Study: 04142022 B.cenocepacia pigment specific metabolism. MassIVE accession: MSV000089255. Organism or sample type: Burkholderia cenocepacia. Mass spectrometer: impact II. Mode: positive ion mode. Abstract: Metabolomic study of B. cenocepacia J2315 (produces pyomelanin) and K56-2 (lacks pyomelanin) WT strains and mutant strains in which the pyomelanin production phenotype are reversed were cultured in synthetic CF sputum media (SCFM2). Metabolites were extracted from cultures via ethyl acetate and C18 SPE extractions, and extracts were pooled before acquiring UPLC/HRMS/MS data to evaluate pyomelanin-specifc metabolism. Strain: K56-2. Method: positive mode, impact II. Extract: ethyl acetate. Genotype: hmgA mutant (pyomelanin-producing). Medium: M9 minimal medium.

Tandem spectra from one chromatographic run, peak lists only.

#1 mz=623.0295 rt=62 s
125.9912	13
269.9362	14
289.9424	17
290.9300	12
311.9463	13
329.9582	12
331.9542	29
351.9604	20
373.9656	13
393.9706	41
413.9769	27
415.9725	18
455.9889	27
475.9938	26
477.9924	43
540.0061	82
558.0185	34
623.0334	100

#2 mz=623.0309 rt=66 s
125.9908	13
269.9376	13
289.9434	17
290.9262	14
291.9381	13
331.9541	24
351.9596	17
353.9555	10
393.9701	38
413.9767	28
415.9713	24
455.9884	26
475.9933	34
477.9891	45
540.0057	88
541.0073	12
558.0168	31
623.0319	100

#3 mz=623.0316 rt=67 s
125.9909	11
269.9390	12
274.9311	10
289.9433	17
290.9275	11
331.9543	23
333.9499	11
351.9595	21
353.9540	10
393.9706	42
413.9766	31
415.9720	20
455.9868	30
475.9945	34
477.9904	46
540.0060	75
558.0177	30
623.0330	100

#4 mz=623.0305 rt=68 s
269.9359	15
287.9473	10
289.9436	16
291.9388	14
329.9587	10
331.9539	23
349.9647	11
351.9596	18
393.9711	42
413.9763	23
415.9731	20
455.9860	26
475.9933	29
477.9898	38
540.0060	77
541.0107	11
558.0162	28
623.0328	100

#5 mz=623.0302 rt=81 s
125.9912	11
269.9362	11
287.9482	10
289.9441	15
291.9397	9
331.9545	22
351.9598	18
373.9636	10
393.9715	45
413.9771	26
415.9733	21
455.9871	32
475.9943	30
477.9897	47
540.0054	74
541.0102	12
558.0154	30
623.0322	100

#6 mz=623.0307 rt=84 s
269.9368	13
287.9464	10
289.9435	15
291.9390	14
311.9477	11
331.9541	27
333.9492	10
351.9597	19
393.9702	40
413.9754	21
415.9724	20
455.9867	27
475.9937	29
477.9890	44
540.0056	74
541.0106	11
558.0170	29
623.0314	100

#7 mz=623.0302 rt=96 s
125.9912	10
269.9370	10
289.9435	13
290.9270	12
331.9544	24
351.9601	16
373.9652	9
393.9717	40
413.9774	28
415.9735	17
455.9884	27
457.9836	10
475.9940	38
477.9897	43
540.0069	81
541.0111	10
558.0167	27
623.0317	100

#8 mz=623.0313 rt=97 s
269.9358	16
289.9434	25
290.9263	18
329.9588	13
331.9545	40
351.9602	27
353.9583	14
373.9652	13
393.9701	58
413.9773	36
415.9730	30
455.9882	37
475.9931	43
477.9897	65
540.0061	100
541.0089	15
558.0176	35
623.0320	99

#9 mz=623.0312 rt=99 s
125.9911	15
269.9376	17
289.9446	22
290.9274	14
291.9388	13
331.9534	38
351.9606	20
353.9557	14
393.9704	53
413.9764	36
415.9729	28
455.9870	35
457.9841	12
475.9938	38
477.9892	57
540.0064	100
558.0163	31
623.0317	98

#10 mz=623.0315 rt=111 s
125.9914	10
269.9373	12
289.9440	19
290.9269	14
291.9388	10
331.9534	27
351.9599	20
352.9454	10
393.9704	39
413.9768	28
415.9727	25
455.9870	29
475.9935	32
477.9901	41
540.0054	76
541.0082	9
558.0184	32
623.0317	100

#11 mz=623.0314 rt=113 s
125.9916	13
269.9375	15
289.9418	17
290.9284	12
291.9388	12
331.9538	31
351.9613	21
353.9570	12
393.9714	53
413.9770	30
415.9734	25
455.9872	35
475.9945	35
477.9909	45
540.0059	85
541.0103	12
558.0173	30
623.0320	100

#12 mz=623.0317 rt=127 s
125.9914	16
269.9370	18
289.9436	24
290.9276	15
291.9382	16
331.9534	36
333.9490	14
351.9604	22
393.9718	57
395.9696	13
413.9767	35
415.9723	26
455.9879	36
475.9948	36
477.9890	54
540.0073	95
558.0176	33
623.0327	100

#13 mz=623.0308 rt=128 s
125.9911	17
269.9364	15
287.9489	14
289.9419	25
291.9380	17
331.9545	40
351.9592	21
393.9702	60
413.9766	36
415.9731	31
455.9878	36
457.9836	14
475.9946	37
477.9897	58
540.0071	91
541.0095	17
558.0157	35
623.0317	100

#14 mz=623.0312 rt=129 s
125.9909	18
269.9364	16
289.9422	24
290.9263	15
291.9371	13
329.9589	16
331.9533	38
351.9597	29
353.9549	15
393.9707	57
413.9762	37
415.9717	27
455.9875	35
475.9939	38
477.9899	62
540.0066	96
558.0179	37
623.0330	100

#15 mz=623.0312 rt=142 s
125.9913	20
269.9353	17
289.9425	22
290.9272	12
291.9382	14
331.9536	29
351.9599	21
393.9711	48
413.9761	31
415.9720	26
455.9878	36
457.9846	14
475.9929	39
477.9903	57
540.0055	86
541.0107	13
558.0183	32
623.0307	100

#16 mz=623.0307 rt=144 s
125.9911	16
269.9359	16
289.9427	20
290.9280	15
291.9378	15
329.9583	14
331.9541	39
351.9602	21
353.9546	16
393.9720	52
413.9778	39
415.9727	29
455.9872	34
475.9940	42
477.9905	55
540.0061	92
558.0162	36
623.0323	100

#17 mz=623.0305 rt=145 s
269.9356	14
287.9464	14
289.9432	26
290.9277	17
291.9389	14
329.9564	13
331.9527	33
351.9591	20
353.9548	13
393.9707	49
413.9765	28
415.9708	24
455.9868	35
475.9935	37
477.9897	47
540.0067	90
558.0168	30
623.0319	100

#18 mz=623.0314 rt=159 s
125.9916	16
269.9367	17
289.9428	24
290.9279	13
291.9384	15
329.9577	13
331.9550	35
333.9491	13
351.9599	18
393.9695	53
413.9773	37
415.9728	23
455.9889	30
475.9942	39
477.9895	53
540.0066	100
558.0179	37
623.0322	100

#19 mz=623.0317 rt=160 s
125.9916	16
269.9371	17
287.9489	13
289.9431	22
290.9267	14
331.9534	39
351.9612	20
353.9555	16
393.9703	62
395.9664	14
413.9768	37
415.9720	28
455.9879	39
475.9933	41
477.9907	52
540.0068	91
558.0171	36
623.0317	100

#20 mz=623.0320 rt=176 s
125.9904	12
269.9372	13
287.9463	12
289.9432	16
290.9281	12
291.9383	9
329.9593	11
331.9545	26
351.9593	21
393.9706	46
413.9762	24
415.9709	17
455.9870	26
475.9951	32
477.9894	42
540.0060	77
558.0165	24
623.0319	100

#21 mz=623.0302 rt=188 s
125.9916	16
269.9381	18
289.9435	25
290.9264	15
331.9538	34
333.9492	13
351.9619	26
353.9554	15
393.9719	53
413.9767	32
415.9743	30
455.9871	34
457.9829	13
475.9942	38
477.9900	55
540.0069	100
558.0181	35
623.0320	99

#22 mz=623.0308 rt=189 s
125.9906	17
269.9366	19
289.9424	22
291.9386	15
331.9537	39
333.9478	13
349.9645	13
351.9600	30
393.9698	62
413.9760	36
415.9709	24
455.9874	39
475.9929	40
477.9881	58
540.0058	96
541.0094	14
558.0165	34
623.0319	100

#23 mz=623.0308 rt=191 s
125.9910	16
269.9358	21
289.9429	23
290.9279	12
291.9383	14
311.9470	12
331.9539	35
351.9599	20
393.9703	55
413.9772	29
415.9727	25
455.9878	43
457.9838	13
475.9943	33
477.9896	51
540.0068	91
558.0157	32
623.0312	100

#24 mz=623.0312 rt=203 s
125.9900	14
269.9358	11
289.9433	18
290.9291	10
291.9376	11
331.9534	27
351.9593	16
393.9708	37
413.9761	27
415.9740	17
455.9879	26
457.9836	10
475.9947	29
477.9887	42
540.0071	81
541.0117	10
558.0168	28
623.0327	100

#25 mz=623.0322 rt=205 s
125.9908	9
269.9361	10
289.9425	15
290.9279	9
291.9395	11
331.9546	21
351.9611	19
353.9575	10
393.9711	40
413.9748	20
415.9728	17
455.9879	25
475.9947	25
477.9905	35
540.0073	69
541.0085	10
558.0145	29
623.0317	100

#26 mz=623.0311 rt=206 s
125.9916	13
269.9378	9
289.9431	14
329.9586	9
331.9535	26
333.9488	9
351.9597	18
353.9566	10
393.9704	38
413.9760	26
415.9723	22
455.9867	29
457.9826	10
475.9943	32
477.9893	37
540.0056	86
558.0170	27
623.0321	100

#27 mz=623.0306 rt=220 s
125.9919	13
269.9361	15
289.9438	21
290.9275	17
331.9531	32
351.9596	23
353.9549	13
373.9652	13
393.9697	55
413.9758	30
415.9721	25
455.9856	39
457.9859	13
475.9938	38
477.9901	59
540.0070	100
558.0156	36
623.0323	99

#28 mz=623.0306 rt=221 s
125.9912	10
269.9359	15
289.9432	16
331.9534	28
351.9607	14
352.9472	10
353.9548	10
373.9631	10
393.9693	49
413.9762	20
415.9709	25
455.9879	31
475.9938	30
477.9876	44
540.0062	75
541.0088	10
558.0161	29
623.0313	100

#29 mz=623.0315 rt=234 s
125.9913	11
269.9368	10
289.9447	18
290.9289	12
291.9386	9
331.9541	25
351.9609	22
391.9738	9
393.9707	45
413.9778	26
415.9736	19
455.9879	28
457.9843	9
475.9942	28
477.9893	36
540.0063	78
558.0160	24
623.0322	100

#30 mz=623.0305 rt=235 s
125.9909	15
289.9421	16
290.9259	12
291.9389	13
331.9548	32
333.9496	11
351.9621	21
353.9551	12
393.9706	40
413.9777	27
415.9740	25
455.9886	29
475.9955	30
477.9895	40
540.0065	82
541.0092	12
558.0174	31
623.0326	100

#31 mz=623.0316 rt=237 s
269.9367	10
289.9434	17
291.9395	12
331.9547	24
333.9488	11
351.9595	18
353.9550	9
373.9642	9
393.9711	37
413.9762	23
415.9722	21
455.9876	27
475.9941	27
477.9897	46
540.0065	78
541.0082	8
558.0170	30
623.0328	100

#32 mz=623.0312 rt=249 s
125.9909	12
269.9361	10
289.9440	19
290.9277	12
329.9580	10
331.9536	26
351.9594	18
393.9714	42
413.9776	22
415.9737	20
455.9877	23
457.9834	9
475.9934	29
477.9885	47
540.0048	75
541.0099	11
558.0141	26
623.0337	100

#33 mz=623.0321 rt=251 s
125.9919	10
269.9354	12
289.9421	21
290.9265	14
329.9565	10
331.9546	26
333.9484	10
351.9624	16
393.9697	44
413.9774	28
415.9723	18
455.9863	25
475.9926	31
477.9891	42
540.0066	81
541.0082	11
558.0168	23
623.0305	100

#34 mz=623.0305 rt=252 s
287.9463	10
289.9422	14
290.9288	10
291.9390	11
331.9535	28
333.9491	12
351.9601	16
353.9567	10
393.9696	37
413.9757	19
415.9737	22
455.9873	27
475.9936	28
477.9890	41
540.0063	70
541.0114	9
558.0166	27
623.0305	100

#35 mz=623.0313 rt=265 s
125.9908	12
269.9380	12
274.9314	10
289.9444	15
311.9474	10
329.9572	9
331.9551	24
351.9581	19
393.9709	44
413.9764	25
415.9709	21
455.9871	30
475.9937	28
477.9887	45
540.0059	80
541.0089	12
558.0160	31
623.0318	100

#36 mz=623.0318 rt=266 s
125.9904	12
269.9364	12
287.9479	11
289.9432	16
331.9539	31
333.9503	9
351.9601	15
353.9566	10
393.9710	41
413.9772	26
415.9734	19
455.9877	25
457.9846	10
475.9944	35
477.9889	44
540.0064	75
558.0160	33
623.0323	100

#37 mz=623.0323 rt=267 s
125.9914	15
267.9423	9
269.9377	14
274.9325	9
289.9421	21
291.9382	11
329.9581	9
331.9544	27
351.9616	19
393.9709	40
413.9763	28
415.9729	17
455.9883	25
475.9935	36
477.9899	32
540.0052	80
558.0158	21
623.0321	100

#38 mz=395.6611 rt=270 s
70.0653	4
72.0803	9
86.0597	15
98.0602	4
113.0698	7
114.0549	5
131.0816	9
290.2068	5
386.6556	10
387.1545	7
395.6609	100

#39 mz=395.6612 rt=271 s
72.0809	7
86.0599	18
113.0703	10
131.0817	5
386.6548	9
387.1524	9
395.6608	100

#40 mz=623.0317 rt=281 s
125.9908	14
269.9370	13
287.9450	10
289.9453	16
290.9269	10
292.9221	10
331.9542	24
333.9500	11
351.9613	16
393.9707	42
413.9769	30
415.9723	22
455.9867	28
475.9930	27
477.9891	44
540.0063	83
558.0165	24
623.0327	100

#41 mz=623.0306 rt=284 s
269.9353	9
289.9420	23
290.9255	12
329.9561	8
331.9529	31
351.9597	18
353.9535	10
393.9704	41
413.9778	18
415.9712	21
455.9868	27
457.9849	9
475.9931	30
477.9899	40
540.0069	76
541.0052	11
558.0166	25
623.0322	100

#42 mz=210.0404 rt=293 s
69.0521	5
84.0343	6
105.0348	7
113.0321	7
134.0331	21
142.0303	6
148.0078	6
160.0425	11
163.0311	7
192.0302	100
210.0404	32

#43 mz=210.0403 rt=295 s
69.0515	6
84.0344	7
90.0157	7
105.0348	12
113.0330	9
115.0468	3
116.0233	4
118.0392	5
119.0105	5
134.0330	28
142.0308	9
148.0082	5
160.0416	12
163.0319	9
177.0063	6
191.0242	4
192.0300	100
210.0408	29

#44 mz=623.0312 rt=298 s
125.9908	11
287.9450	9
289.9424	14
290.9283	13
331.9541	20
333.9493	8
351.9590	14
393.9700	37
413.9756	25
415.9715	23
455.9859	23
457.9830	11
475.9934	25
477.9889	42
540.0060	64
541.0076	11
558.0162	25
623.0330	100

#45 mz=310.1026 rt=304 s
85.0757	85
98.0794	6
103.0194	5
118.0385	12
130.0673	68
147.0360	22
176.0350	63
177.0454	11
179.0591	12
180.0663	36
197.0360	13
225.9967	15
226.0339	100
310.1031	49

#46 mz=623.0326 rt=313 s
125.9911	12
269.9359	14
287.9476	11
289.9425	20
290.9268	13
311.9473	11
331.9547	22
351.9609	18
393.9704	37
395.9675	11
413.9773	24
415.9724	25
455.9863	28
475.9951	33
477.9892	39
540.0067	80
558.0200	24
623.0318	100

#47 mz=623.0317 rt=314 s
289.9430	19
291.9369	8
311.9469	8
329.9580	11
331.9536	25
351.9594	14
353.9551	10
393.9709	40
413.9786	18
415.9736	16
455.9881	23
457.9805	8
475.9918	24
477.9898	38
540.0057	65
541.0056	11
558.0154	19
623.0309	100

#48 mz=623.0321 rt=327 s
125.9909	11
269.9373	12
287.9470	13
289.9438	15
290.9271	13
331.9533	24
333.9489	13
351.9600	17
393.9694	36
413.9783	27
415.9730	19
455.9877	30
475.9939	30
477.9901	42
540.0042	78
541.0074	9
558.0183	31
623.0309	100

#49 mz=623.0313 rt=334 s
125.9907	12
269.9374	15
287.9462	14
289.9431	26
290.9261	13
331.9546	28
351.9602	20
373.9638	9
393.9708	45
395.9653	9
413.9754	26
415.9732	24
455.9863	28
475.9933	29
477.9904	42
540.0067	77
558.0153	25
623.0316	100

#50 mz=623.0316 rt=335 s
125.9917	9
269.9358	9
289.9427	14
290.9260	11
311.9468	12
329.9554	10
331.9548	25
351.9587	16
393.9709	34
413.9771	21
415.9736	20
455.9868	27
457.9818	10
475.9940	28
477.9896	43
540.0060	67
558.0146	27
623.0318	100

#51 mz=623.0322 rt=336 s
125.9911	13
269.9377	10
287.9471	11
289.9434	15
290.9266	11
291.9387	14
331.9556	24
351.9610	16
393.9703	43
413.9767	29
415.9719	18
455.9875	26
475.9919	31
477.9875	30
540.0070	83
541.0093	12
558.0176	26
623.0320	100

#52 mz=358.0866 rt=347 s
81.0692	5
98.0795	8
102.0901	6
143.0933	5
180.0380	11
194.0122	6
202.1074	5
209.0363	65
223.0114	42
224.0203	8
225.0266	7
238.0344	33
250.1522	6
257.0009	6
258.9949	28
272.0215	11
274.0175	100
358.0871	5

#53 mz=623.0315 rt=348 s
125.9916	11
269.9378	13
287.9464	7
289.9426	18
331.9539	26
333.9462	7
351.9604	15
393.9706	35
413.9759	24
415.9709	19
455.9872	25
475.9937	28
477.9882	38
540.0068	68
558.0158	24
623.0311	100

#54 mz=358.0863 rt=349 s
85.0756	4
98.0789	7
130.0385	6
143.0946	4
180.0385	12
194.0117	4
207.0416	4
209.0363	60
223.0112	45
224.0184	9
225.0267	6
238.0347	26
243.9717	8
250.1569	5
258.9951	21
272.0220	14
274.0180	100

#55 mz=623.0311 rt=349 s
269.9370	11
289.9431	11
290.9261	15
291.9364	13
331.9540	30
333.9496	11
351.9624	17
353.9564	13
393.9714	42
413.9747	23
415.9727	25
455.9869	29
475.9927	35
477.9893	40
540.0055	82
541.0092	13
558.0159	23
623.0319	100

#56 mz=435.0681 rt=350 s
145.0544	8
194.0456	16
224.0181	6
259.0619	7
288.0608	9
289.0693	13
301.0682	10
302.0759	20
307.0485	8
336.0423	16
337.0536	8
338.0606	19
339.0296	15
352.0597	10
354.0556	100
367.0598	21
385.0685	31
435.0674	46

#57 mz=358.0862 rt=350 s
98.0790	7
130.0383	4
180.0377	7
194.0139	4
209.0369	42
223.0113	29
224.0194	6
225.0263	6
238.0340	19
243.9709	4
258.9953	19
272.0234	9
274.0178	100
275.0214	4
358.0886	5

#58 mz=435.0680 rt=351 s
145.0541	8
194.0460	16
259.0616	8
288.0612	8
289.0684	12
301.0681	9
302.0764	15
307.0473	8
336.0449	12
337.0523	6
338.0598	16
339.0318	16
352.0592	9
353.0496	8
354.0553	100
367.0589	20
385.0695	27
435.0681	47

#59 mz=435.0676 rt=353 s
145.0535	7
194.0458	17
224.0175	6
259.0621	8
288.0620	7
289.0689	10
290.0771	6
301.0678	8
302.0777	19
307.0446	8
336.0442	12
338.0597	16
339.0324	12
354.0549	100
355.0623	8
367.0574	16
385.0681	19
435.0687	41

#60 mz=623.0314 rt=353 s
269.9374	13
274.9322	9
287.9465	13
289.9426	18
291.9393	10
331.9527	22
333.9497	10
351.9596	26
393.9696	37
413.9758	25
415.9718	23
455.9874	23
457.9812	11
475.9954	32
477.9889	40
540.0070	77
558.0170	21
623.0325	100
